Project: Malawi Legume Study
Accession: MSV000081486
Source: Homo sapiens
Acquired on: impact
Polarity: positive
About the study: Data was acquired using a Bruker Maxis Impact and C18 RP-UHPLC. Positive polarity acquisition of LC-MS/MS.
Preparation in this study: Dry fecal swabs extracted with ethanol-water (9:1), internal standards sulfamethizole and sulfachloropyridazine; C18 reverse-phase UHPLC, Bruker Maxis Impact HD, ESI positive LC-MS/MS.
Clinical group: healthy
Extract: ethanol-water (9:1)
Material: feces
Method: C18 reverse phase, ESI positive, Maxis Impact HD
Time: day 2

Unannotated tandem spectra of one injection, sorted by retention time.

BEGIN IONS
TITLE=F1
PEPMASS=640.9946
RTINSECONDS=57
217.0858 243
267.9964 271
369.0175 293
396.0005 285
397.1185 214
408.4968 214
518.0089 285
596.8607 228
602.0338 999
640.9999 828
END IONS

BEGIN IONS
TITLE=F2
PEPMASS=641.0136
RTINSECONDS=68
248.0727 201
337.1023 209
435.4298 217
455.4782 294
531.3476 225
582.0125 240
596.9589 217
597.8160 217
602.0280 681
641.0092 999
END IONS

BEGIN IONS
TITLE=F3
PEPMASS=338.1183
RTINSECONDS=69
132.9866 732
153.0553 699
182.9730 765
188.0860 999
220.1131 732
239.0316 832
241.0589 932
280.0144 732
291.0267 765
332.7303 832
END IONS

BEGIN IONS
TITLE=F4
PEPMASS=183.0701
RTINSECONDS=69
97.9763 186
113.9668 101
119.0525 83
128.0535 77
131.9807 160
137.0645 442
159.9745 341
165.0572 999
166.0567 112
183.0684 197
END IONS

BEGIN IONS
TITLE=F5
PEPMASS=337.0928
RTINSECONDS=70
163.0700 510
177.0054 710
178.0759 622
191.0751 577
221.0751 600
259.8830 555
264.9777 999
316.2085 755
318.9424 733
331.2192 777
END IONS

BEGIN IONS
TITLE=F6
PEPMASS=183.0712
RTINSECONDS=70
97.9743 231
113.9663 148
123.0503 107
131.9828 139
137.0632 575
138.0745 104
141.9628 308
159.9719 323
165.0557 999
169.0470 104
END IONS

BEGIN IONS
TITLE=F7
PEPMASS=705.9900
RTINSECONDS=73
217.9788 81
331.9751 73
455.9926 110
538.0090 76
546.4734 84
582.0120 102
602.0241 73
644.0091 999
645.0078 235
705.9811 316
END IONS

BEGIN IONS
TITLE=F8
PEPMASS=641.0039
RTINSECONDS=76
386.4755 241
390.8426 331
441.2486 193
513.2117 207
540.9925 207
561.9460 255
562.0073 234
602.0310 999
630.9954 214
641.0012 958
END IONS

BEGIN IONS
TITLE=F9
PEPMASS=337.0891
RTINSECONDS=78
81.0738 823
170.0701 764
191.0370 970
201.0129 705
269.2174 823
270.9126 823
293.1238 793
311.1895 941
313.2042 911
331.2312 999
END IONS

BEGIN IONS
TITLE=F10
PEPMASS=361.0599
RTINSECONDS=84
86.1015 67
107.0526 163
165.0226 89
209.0221 60
245.0345 131
284.9988 64
317.0370 75
357.1527 72
359.0262 103
361.0589 999
END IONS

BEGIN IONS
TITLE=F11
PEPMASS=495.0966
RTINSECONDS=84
147.0138 68
165.0255 70
201.0427 85
209.0141 108
227.0239 120
245.0357 400
343.0562 92
361.0073 61
361.0596 999
362.0643 118
END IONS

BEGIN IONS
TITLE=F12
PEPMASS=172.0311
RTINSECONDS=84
84.9614 55
107.0536 999
108.0576 93
122.0238 64
123.0226 134
125.9903 75
144.0017 163
148.0258 99
150.0164 171
162.0596 81
END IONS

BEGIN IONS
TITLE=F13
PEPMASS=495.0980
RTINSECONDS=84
165.0236 39
183.0395 40
201.0454 36
227.0235 43
245.0315 197
246.0386 63
263.0454 61
343.0507 39
361.0603 999
362.0628 220
END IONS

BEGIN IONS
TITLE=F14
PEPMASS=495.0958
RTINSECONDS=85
147.0164 78
183.0344 91
201.0438 72
227.0252 95
245.0357 290
246.0393 88
343.0479 160
361.0140 79
361.0594 999
362.0668 206
END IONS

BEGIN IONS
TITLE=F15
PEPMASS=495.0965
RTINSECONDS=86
147.0119 52
165.0291 52
183.0397 64
201.0452 45
227.0235 55
245.0349 240
343.0475 90
361.0596 999
362.0636 160
363.0647 43
END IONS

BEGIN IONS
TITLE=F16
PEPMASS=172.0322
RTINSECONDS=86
104.0134 102
105.0468 78
107.0534 999
108.0572 71
125.9761 68
132.0113 85
150.0176 214
154.9083 68
161.0666 78
167.9516 65
END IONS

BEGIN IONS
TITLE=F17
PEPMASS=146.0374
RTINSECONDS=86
84.9651 342
100.0525 266
107.0526 913
108.0572 266
116.0060 219
121.9737 285
122.0223 999
123.0238 609
132.0312 314
135.0095 266
END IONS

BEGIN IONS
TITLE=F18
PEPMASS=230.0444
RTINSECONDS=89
100.0821 58
146.1012 88
160.0300 81
167.9547 101
186.9357 101
189.1211 75
207.0124 55
210.0618 104
219.0269 104
230.0428 999
END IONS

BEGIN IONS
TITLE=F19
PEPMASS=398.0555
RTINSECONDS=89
172.0079 105
218.0171 97
221.0817 111
238.0377 241
264.0233 176
273.0172 128
280.9155 125
282.0305 999
300.0357 111
364.0260 94
END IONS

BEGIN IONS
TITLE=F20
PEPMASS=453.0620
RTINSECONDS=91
162.0579 185
220.0307 207
226.0397 150
238.0404 207
256.0478 187
264.0207 264
282.0313 999
300.0370 150
359.0399 196
453.0587 854
END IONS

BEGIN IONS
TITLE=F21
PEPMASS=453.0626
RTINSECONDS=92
162.0589 269
202.0173 199
210.0438 311
238.0406 408
256.0506 180
282.0286 999
283.0302 228
300.0382 271
359.0427 188
453.0586 690
END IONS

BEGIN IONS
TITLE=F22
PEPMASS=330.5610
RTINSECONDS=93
162.0589 999
190.0541 408
192.0332 157
202.0200 105
208.0630 197
236.0444 107
264.0232 159
264.9859 100
282.0314 740
283.0266 161
END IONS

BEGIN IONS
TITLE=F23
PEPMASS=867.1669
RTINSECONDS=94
264.0186 203
282.0279 586
283.0289 119
300.0375 134
453.0623 999
454.0633 319
455.0697 140
471.0677 463
660.1173 547
661.1116 122
END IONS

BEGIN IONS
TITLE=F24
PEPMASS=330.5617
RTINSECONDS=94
134.0640 129
162.0580 999
190.0499 235
208.0623 330
236.0277 139
238.0384 253
256.0528 118
264.0180 179
282.0293 735
300.0366 143
END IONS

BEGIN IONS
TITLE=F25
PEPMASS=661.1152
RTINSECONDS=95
162.0551 94
208.0628 186
246.0078 113
254.0375 98
264.0172 195
282.0287 759
300.0415 133
453.0619 999
454.0635 114
471.0687 480
END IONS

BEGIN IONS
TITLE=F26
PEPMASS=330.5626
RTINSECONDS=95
116.0524 98
162.0573 999
190.0534 400
191.0537 88
208.0640 699
236.0383 102
264.0234 109
282.0288 971
283.0335 160
300.0359 116
END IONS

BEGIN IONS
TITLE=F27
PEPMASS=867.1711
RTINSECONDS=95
264.0192 302
282.0270 384
283.0269 95
453.0627 999
454.0667 276
471.0696 375
472.0669 81
660.1143 316
661.1215 163
698.0807 83
END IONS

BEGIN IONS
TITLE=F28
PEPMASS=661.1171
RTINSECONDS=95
162.0561 146
238.0405 109
246.0098 126
256.0536 123
264.0192 329
282.0304 594
300.0348 125
453.0620 999
454.0656 195
471.0652 204
END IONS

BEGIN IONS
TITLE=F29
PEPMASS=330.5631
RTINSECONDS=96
149.0630 181
162.0592 999
163.0576 167
190.0521 568
208.0629 807
238.0429 390
246.0123 187
256.0455 225
282.0307 870
300.0351 184
END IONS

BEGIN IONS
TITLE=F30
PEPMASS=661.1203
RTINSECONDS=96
162.0559 87
208.0604 177
246.0113 69
256.0459 92
264.0195 225
282.0303 279
453.0623 999
454.0651 161
471.0708 317
472.5342 69
END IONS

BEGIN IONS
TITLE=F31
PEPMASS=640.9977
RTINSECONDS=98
168.9754 238
282.0294 230
397.1356 203
453.0624 217
462.4485 203
462.9386 265
490.0023 251
597.9119 210
602.0173 224
640.9972 999
END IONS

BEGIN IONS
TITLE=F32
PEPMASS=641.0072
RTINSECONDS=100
232.9347 250
256.0476 212
287.1368 242
398.0232 220
509.0309 220
512.9601 212
525.3953 250
602.0204 613
633.7571 242
641.0098 999
END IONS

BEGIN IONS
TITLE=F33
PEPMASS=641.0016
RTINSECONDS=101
171.0078 411
265.0537 411
364.0664 441
404.0390 411
411.2107 397
437.9111 602
490.8282 441
526.3877 397
580.0055 441
641.0059 999
END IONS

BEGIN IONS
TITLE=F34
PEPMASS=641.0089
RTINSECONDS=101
87.8967 571
171.0600 476
249.9275 603
266.0935 555
436.8884 508
481.5662 571
525.8435 460
579.0628 508
602.0294 999
620.9514 508
END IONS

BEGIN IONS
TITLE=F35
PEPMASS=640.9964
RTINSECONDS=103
248.9798 395
281.1300 384
336.9582 296
446.8885 395
512.7654 329
559.0261 373
601.9559 329
602.0208 999
611.6573 395
641.0015 845
END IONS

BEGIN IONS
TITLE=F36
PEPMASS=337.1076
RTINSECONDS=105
189.0439 70
228.9669 92
252.8554 80
252.9865 80
257.0888 92
277.0799 77
300.0435 80
333.2042 74
335.2867 89
337.1058 999
END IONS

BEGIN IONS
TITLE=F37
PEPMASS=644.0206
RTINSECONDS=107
500.4791 19
553.5704 18
582.0146 29
601.9844 23
602.0227 59
603.0244 37
641.0056 120
641.4976 33
642.0185 19
644.0115 999
END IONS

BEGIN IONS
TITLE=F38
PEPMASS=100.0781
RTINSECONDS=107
83.0884 69
88.0278 72
100.0790 999
END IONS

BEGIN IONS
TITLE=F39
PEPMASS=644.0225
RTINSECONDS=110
202.9788 214
203.1500 231
268.9032 222
331.9475 265
388.0721 214
443.8618 231
477.9857 307
568.4392 290
602.0243 530
641.0042 999
END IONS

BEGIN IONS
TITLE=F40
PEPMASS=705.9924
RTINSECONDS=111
128.0815 129
384.0821 85
388.0629 88
435.0714 76
528.4567 76
602.0242 82
644.0128 999
644.9949 146
645.0300 143
646.0409 88
END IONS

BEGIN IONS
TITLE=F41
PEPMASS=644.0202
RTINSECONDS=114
208.0017 26
272.9415 26
452.9513 27
469.1829 27
602.0239 111
641.0026 144
641.5318 39
641.7426 24
642.0610 24
644.0126 999
END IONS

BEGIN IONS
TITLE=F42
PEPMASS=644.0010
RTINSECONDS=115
290.9240 265
348.9882 256
352.9492 265
426.4469 324
426.8813 290
457.9829 282
481.0067 307
602.0226 495
640.9965 999
641.5021 410
END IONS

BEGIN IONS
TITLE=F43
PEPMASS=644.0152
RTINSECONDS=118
367.2192 41
481.3650 48
555.0687 47
562.0090 48
582.0153 44
602.0144 138
603.0226 48
641.0042 264
641.5176 54
644.0126 999
END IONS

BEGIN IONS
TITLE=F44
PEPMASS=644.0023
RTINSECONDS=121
247.9383 215
303.0144 215
447.3764 306
479.1776 215
517.9999 294
542.0074 300
602.0204 791
641.0019 999
641.2682 245
641.5021 454
END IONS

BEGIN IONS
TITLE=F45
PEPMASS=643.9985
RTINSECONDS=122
262.9630 202
322.0936 223
358.2426 236
366.2994 236
466.7917 209
492.7888 446
511.2837 216
582.0348 223
602.0309 762
640.9999 999
END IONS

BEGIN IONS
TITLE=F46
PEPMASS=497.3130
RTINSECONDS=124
155.1238 101
235.1061 65
263.1384 63
294.2224 67
362.2137 65
377.2591 143
421.0965 80
451.0923 61
453.4808 74
497.3100 999
END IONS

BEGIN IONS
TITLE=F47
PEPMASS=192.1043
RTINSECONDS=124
107.9483 50
122.0629 58
150.0972 155
165.0165 69
168.0526 64
168.9833 58
192.1049 999
END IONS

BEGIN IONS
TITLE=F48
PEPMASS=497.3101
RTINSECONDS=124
112.1159 155
147.0477 88
206.1223 85
336.8095 59
337.2233 61
351.2710 81
377.2532 129
378.2593 81
461.2135 61
497.3152 999
END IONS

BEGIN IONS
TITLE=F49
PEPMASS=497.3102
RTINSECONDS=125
112.1170 70
129.1423 50
147.0476 53
204.0941 51
349.2614 54
362.2472 55
377.2516 226
379.1394 64
419.2191 51
497.3113 999
END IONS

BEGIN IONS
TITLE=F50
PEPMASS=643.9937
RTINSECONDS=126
245.9400 122
380.9394 207
382.0852 122
455.9901 168
602.0221 295
602.0527 230
604.9862 122
641.0044 999
641.5137 429
642.2368 138
END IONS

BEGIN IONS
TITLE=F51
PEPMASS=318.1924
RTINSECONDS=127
86.1033 64
95.9785 94
102.9941 68
144.1052 105
157.0859 64
238.0396 90
266.0378 154
267.0406 122
284.0475 83
318.1957 999
END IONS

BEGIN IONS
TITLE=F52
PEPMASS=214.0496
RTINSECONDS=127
125.9916 53
140.9637 59
144.0028 299
146.1404 68
156.0696 59
158.0625 74
162.0072 139
194.9625 50
195.1416 62
214.0491 999
END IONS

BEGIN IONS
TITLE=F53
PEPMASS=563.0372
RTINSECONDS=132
243.0955 102
271.0299 113
293.0154 999
294.0163 257
295.1063 90
327.1675 90
344.9910 104
394.1573 99
402.0054 102
486.9446 96
END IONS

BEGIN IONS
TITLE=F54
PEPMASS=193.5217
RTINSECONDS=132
128.0520 111
130.0629 64
135.0470 123
146.0634 999
147.0663 241
157.1092 75
170.9742 102
174.0570 161
189.0119 66
191.0202 70
END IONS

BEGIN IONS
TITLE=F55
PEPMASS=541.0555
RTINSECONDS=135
156.0151 245
258.0114 96
271.0315 999
272.0474 143
293.0140 93
344.9890 99
347.1580 93
469.4159 91
498.4934 134
529.1422 108
END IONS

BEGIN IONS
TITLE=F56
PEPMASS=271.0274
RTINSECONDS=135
92.0549 143
108.0484 179
116.0317 44
156.0140 999
157.0168 70
END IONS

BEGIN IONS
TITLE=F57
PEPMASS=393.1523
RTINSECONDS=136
204.0913 108
216.0902 999
217.0900 151
230.1081 307
240.0930 336
241.1000 146
246.1007 149
300.1093 694
301.1184 197
393.1570 580
END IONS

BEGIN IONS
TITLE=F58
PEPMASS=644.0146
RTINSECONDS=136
243.0927 94
307.0969 79
377.1491 94
415.0993 82
450.4380 84
524.9055 99
542.1442 125
602.0306 118
641.0099 525
644.0081 999
END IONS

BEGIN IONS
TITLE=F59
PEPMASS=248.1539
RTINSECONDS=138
112.1155 146
119.0541 96
129.1437 96
155.1194 404
225.0925 999
226.0650 137
226.0945 249
229.2036 398
240.1426 152
248.1540 985
END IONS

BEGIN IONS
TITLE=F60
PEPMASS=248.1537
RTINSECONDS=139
112.1156 137
113.0748 65
119.0540 91
155.1207 294
181.0675 63
225.0921 999
226.0940 153
227.1519 72
229.2041 359
248.1539 810
END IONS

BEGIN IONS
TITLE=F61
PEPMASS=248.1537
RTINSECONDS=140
112.1157 104
119.0531 65
155.1211 270
225.0931 999
226.0949 168
227.1489 100
229.2031 414
230.2085 95
240.1419 67
248.1537 919
END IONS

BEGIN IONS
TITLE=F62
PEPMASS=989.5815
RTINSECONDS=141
129.0555 66
211.0875 68
421.2211 81
452.2393 103
466.2622 75
467.2886 68
495.1903 100
495.2964 999
496.2984 518
663.1003 73
END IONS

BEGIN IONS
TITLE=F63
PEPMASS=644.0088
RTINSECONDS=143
124.0891 64
345.2498 57
365.0898 50
447.0828 56
480.9515 82
540.0019 76
568.2181 68
596.9171 50
641.0140 130
644.0106 999
END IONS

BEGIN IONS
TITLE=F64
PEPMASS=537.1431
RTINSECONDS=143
187.0104 78
205.0208 382
223.0303 999
224.0460 109
241.0424 958
259.0548 112
371.0817 748
372.0851 203
389.0906 693
390.0894 160
END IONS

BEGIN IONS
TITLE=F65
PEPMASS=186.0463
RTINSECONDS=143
93.0752 87
103.0577 96
107.0512 189
121.0691 999
133.9938 102
145.0549 74
149.0630 322
172.0213 87
178.0284 84
186.0472 87
END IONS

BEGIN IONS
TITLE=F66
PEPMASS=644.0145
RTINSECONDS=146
151.9408 54
182.0792 57
338.0101 77
411.1297 93
437.9747 59
523.7696 63
542.0239 70
602.0110 82
640.9980 252
644.0120 999
END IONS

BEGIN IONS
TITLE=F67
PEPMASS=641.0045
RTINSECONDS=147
249.7290 197
281.0955 149
302.0855 144
338.0953 173
338.1422 139
372.8918 163
586.6119 159
603.0197 149
633.2591 149
641.0073 999
END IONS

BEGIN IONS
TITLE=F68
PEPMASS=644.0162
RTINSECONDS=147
265.9639 71
334.3678 66
374.1179 55
568.1289 63
595.4369 71
602.0229 209
603.0500 73
641.0015 146
641.9929 106
644.0107 999
END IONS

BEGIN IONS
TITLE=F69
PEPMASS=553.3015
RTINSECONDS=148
100.0788 145
167.1327 89
171.1512 240
222.9939 95
338.1390 95
483.2142 98
493.1264 101
530.5334 101
537.2860 92
553.3032 999
END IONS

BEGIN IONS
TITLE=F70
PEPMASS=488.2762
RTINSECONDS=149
155.1185 182
198.1618 95
222.1122 130
223.0754 97
236.1297 421
237.1360 105
263.0763 130
306.2249 110
417.2704 102
488.2711 999
END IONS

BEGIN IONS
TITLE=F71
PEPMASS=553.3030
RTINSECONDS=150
100.0815 90
119.0565 87
171.1533 87
172.1567 113
213.0931 107
331.2184 99
339.9466 90
466.9461 110
533.2563 105
553.3006 999
END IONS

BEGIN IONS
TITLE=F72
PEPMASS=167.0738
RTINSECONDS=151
84.9642 999
102.9747 164
120.9802 68
123.0472 58
125.9910 184
137.0399 58
138.9851 76
144.0007 222
162.0089 156
167.0734 204
END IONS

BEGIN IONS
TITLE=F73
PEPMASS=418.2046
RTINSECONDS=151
123.0476 416
165.0593 170
236.1304 801
237.1324 144
253.1092 35
253.1562 999
254.1609 119
399.2047 49
418.2032 411
END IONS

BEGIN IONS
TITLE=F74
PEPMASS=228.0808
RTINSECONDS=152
114.0975 120
123.0482 241
167.0434 130
167.0717 999
168.0745 133
177.0543 203
197.0131 166
209.0852 118
215.0228 151
228.0803 974
END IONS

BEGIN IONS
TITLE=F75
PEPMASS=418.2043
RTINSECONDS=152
123.0486 631
125.0596 69
137.0637 143
165.0577 263
235.1517 114
236.1300 999
237.1288 85
253.1568 968
254.1592 128
418.2009 474
END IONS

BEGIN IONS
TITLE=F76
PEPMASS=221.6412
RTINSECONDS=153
107.0533 999
108.0576 77
121.0692 36
149.0642 42
206.1185 377
207.1235 67
END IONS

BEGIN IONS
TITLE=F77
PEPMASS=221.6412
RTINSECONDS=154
107.0537 999
108.0570 67
121.0711 78
149.0628 34
206.1192 493
207.1250 64
END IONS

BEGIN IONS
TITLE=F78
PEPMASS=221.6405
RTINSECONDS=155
105.0503 34
107.0538 999
108.0564 65
121.0685 30
206.1210 453
207.1212 88
END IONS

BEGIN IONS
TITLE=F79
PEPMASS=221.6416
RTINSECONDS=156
107.0531 999
108.0559 100
149.0619 129
158.9800 42
165.0717 42
171.1536 34
175.0733 42
181.0400 41
199.0708 97
206.1191 454
END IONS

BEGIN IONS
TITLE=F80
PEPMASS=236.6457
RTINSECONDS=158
107.0278 55
107.0517 401
122.0421 71
137.0635 999
138.0617 75
146.9249 50
192.0385 50
206.1191 415
221.9846 54
224.1523 57
END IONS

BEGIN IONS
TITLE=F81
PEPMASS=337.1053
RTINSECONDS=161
128.0755 149
149.0762 101
159.0650 74
162.0646 65
181.0248 65
205.1021 402
206.1166 111
317.1561 118
322.1411 64
337.1087 999
END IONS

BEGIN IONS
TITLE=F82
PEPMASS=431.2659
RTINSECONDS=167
116.0732 121
203.1557 133
204.1601 99
307.1915 395
308.1909 126
312.0879 82
375.9976 99
414.9911 85
429.2299 92
431.2668 999
END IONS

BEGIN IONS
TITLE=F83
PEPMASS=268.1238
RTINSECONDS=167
86.9595 91
122.0866 80
127.1107 71
165.0271 168
177.0409 94
182.0493 162
212.0879 80
241.0513 100
255.1174 74
268.1246 999
END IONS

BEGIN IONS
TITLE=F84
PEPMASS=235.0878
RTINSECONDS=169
137.0623 177
160.9938 68
167.0104 59
176.0779 118
192.0699 59
197.0103 76
208.0639 59
213.9237 61
215.0242 107
235.0872 999
END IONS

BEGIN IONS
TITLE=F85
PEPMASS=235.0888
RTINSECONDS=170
122.0450 116
123.0444 147
133.0928 80
171.0077 98
192.1337 86
196.1483 83
203.9361 80
218.1814 89
230.0397 80
235.0880 999
END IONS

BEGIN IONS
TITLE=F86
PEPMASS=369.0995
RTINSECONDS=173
192.1248 679
221.0661 779
317.9939 679
332.9445 799
339.0060 999
344.3506 779
352.0859 739
358.0100 659
359.9993 779
364.8534 739
END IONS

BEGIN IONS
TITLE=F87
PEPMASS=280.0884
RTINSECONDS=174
84.0876 86
95.0904 94
124.0909 76
133.1069 78
182.0522 263
234.0850 114
245.0413 81
262.0793 152
263.0847 126
280.0872 999
END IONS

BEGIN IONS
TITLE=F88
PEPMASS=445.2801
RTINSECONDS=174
166.0847 150
180.1047 199
193.0969 125
221.1306 128
248.1727 168
306.1764 147
320.1970 153
321.2063 483
428.1296 147
445.2842 999
END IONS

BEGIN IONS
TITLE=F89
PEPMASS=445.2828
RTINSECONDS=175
86.1014 107
166.0865 103
180.1034 146
221.1346 137
276.2068 113
321.2049 377
322.2089 127
427.5195 87
428.1347 153
445.2805 999
END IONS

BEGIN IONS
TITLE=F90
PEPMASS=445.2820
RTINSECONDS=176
180.1047 144
195.0848 144
221.1281 144
229.0503 127
248.1580 99
321.2043 286
336.0258 139
336.1322 133
377.1333 105
445.2871 999
END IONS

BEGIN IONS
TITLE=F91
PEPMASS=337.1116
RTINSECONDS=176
162.0966 588
182.0838 999
190.9608 510
271.9564 568
282.0301 588
302.0748 588
303.0833 608
318.0562 529
324.8790 568
327.1577 549
END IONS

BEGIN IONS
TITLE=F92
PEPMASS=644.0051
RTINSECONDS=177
243.9593 88
267.7757 81
455.9888 77
546.0490 86
547.5587 77
586.9864 84
602.0169 118
640.9964 95
642.0082 111
644.0117 999
END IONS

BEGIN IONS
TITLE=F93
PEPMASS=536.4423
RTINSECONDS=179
138.0994 113
149.1128 90
280.0167 101
407.0414 92
411.3512 95
435.9926 104
450.9089 144
518.4547 92
519.4061 150
536.4443 999
END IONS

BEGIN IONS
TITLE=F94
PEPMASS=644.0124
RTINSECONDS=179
112.0962 99
211.0576 60
224.9489 63
406.9373 61
512.4942 63
582.0280 69
602.0219 235
640.9982 144
641.4973 93
644.0145 999
END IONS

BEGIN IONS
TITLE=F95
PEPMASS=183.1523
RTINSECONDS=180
133.9521 48
141.9621 61
156.1418 999
158.9779 63
159.9333 53
159.9721 226
161.1026 47
176.9817 105
177.9888 66
183.1532 397
END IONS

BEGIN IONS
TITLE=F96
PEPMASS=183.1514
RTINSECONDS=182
85.0706 74
141.9631 56
156.1409 999
157.1419 60
159.9729 123
160.9875 33
183.1499 456
END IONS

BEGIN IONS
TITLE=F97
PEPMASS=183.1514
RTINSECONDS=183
77.0094 61
85.0689 124
95.0218 46
97.9735 120
140.0625 105
141.9625 44
156.1415 999
157.1190 63
159.9763 82
183.1507 370
END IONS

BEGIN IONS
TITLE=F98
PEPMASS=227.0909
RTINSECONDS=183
107.0530 416
114.9761 113
121.1051 139
160.0555 91
176.0683 123
197.8473 101
203.0996 88
211.0838 88
218.0662 123
227.0932 999
END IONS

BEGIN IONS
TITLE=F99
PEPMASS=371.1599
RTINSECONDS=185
185.9515 187
243.9409 258
247.9358 143
332.1128 143
338.7358 194
348.0059 336
349.0147 177
350.0101 190
357.9971 245
371.1613 999
END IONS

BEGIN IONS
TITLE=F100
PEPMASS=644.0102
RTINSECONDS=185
370.2294 96
457.0042 96
471.0333 150
524.1505 99
566.4331 99
602.0105 180
602.0408 147
607.5116 111
641.0187 117
644.0122 999
END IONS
